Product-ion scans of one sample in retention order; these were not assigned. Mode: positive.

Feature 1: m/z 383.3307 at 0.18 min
**strong** 383.330 81.071
**medium** 365.321 147.117 109.102 107.086 105.071 95.086 93.071 69.071

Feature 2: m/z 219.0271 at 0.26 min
**strong** 82.946
**medium** 177.061 159.051 90.977 84.082
**weak** 180.905 172.953 130.087

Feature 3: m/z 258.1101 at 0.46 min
**strong** 258.111 104.108
**medium** 184.074 125.000 86.097 60.082

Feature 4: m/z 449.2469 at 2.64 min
**strong** 449.249
**medium** 321.127 291.117 263.122 245.111 221.111
**weak** 305.132 273.106 205.080 132.048

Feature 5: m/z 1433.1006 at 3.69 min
**strong** 184.074
**medium** 1433.108 730.539 703.576 125.000
**weak** 98.985

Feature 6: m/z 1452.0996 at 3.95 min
**strong** 184.074
**medium** 1452.106 732.555 720.555 125.000

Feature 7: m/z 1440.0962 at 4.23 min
**strong** 184.074
**medium** 1440.104 734.570 706.538 125.000

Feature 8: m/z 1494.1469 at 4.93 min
**strong** 184.074
**medium** 1494.150 760.585 734.570 125.000

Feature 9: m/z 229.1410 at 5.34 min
**strong** 229.142
**medium** 188.093 147.067 110.072 106.041
**weak** 179.111 167.922 95.086 81.071 55.077

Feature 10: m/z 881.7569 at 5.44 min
**strong** 881.759
**medium** 625.515 599.502 184.074 97.974 95.086 81.071 69.956 69.071 67.055

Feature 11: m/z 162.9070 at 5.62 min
**strong** 122.072 121.957 121.102 117.070 107.086 93.071 91.055 81.071 79.055 72.082

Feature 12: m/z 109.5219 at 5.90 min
**strong** 87.005
**medium** 96.010 86.007 77.999

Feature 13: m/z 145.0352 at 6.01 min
**strong** 121.967 62.930
**medium** 122.020 103.956 99.045
**weak** 145.036

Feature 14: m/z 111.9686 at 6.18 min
**strong** 98.008 89.003
**medium** 88.005 70.943
**weak** 97.010 79.997

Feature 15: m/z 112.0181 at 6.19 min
**strong** 98.008 89.003
**medium** 88.005 79.997 70.943

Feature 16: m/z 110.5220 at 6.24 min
**strong** 87.005
**medium** 97.010 96.010 88.005 77.999
**weak** 72.938

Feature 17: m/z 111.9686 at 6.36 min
**strong** 98.008 89.003
**medium** 88.005 70.943
**weak** 97.010 88.953 79.997

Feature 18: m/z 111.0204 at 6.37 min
**strong** 97.010 88.005
**medium** 87.005
**weak** 99.014 78.999

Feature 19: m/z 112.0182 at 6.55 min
**strong** 98.008 89.003
**medium** 88.953 88.005 70.943

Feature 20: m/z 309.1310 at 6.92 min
**strong** 309.131
**medium** 257.877 133.979 115.039 90.949 85.029 81.070 72.938 67.055 59.931

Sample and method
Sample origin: Mus musculus
Instrument: Q Exactive Plus
Extract: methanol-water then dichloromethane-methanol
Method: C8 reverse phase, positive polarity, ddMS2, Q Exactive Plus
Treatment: influenza A virus infection
Health: influenza
Material: lung tissue
Latitude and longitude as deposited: 35.19 N, 97.44 W
Title: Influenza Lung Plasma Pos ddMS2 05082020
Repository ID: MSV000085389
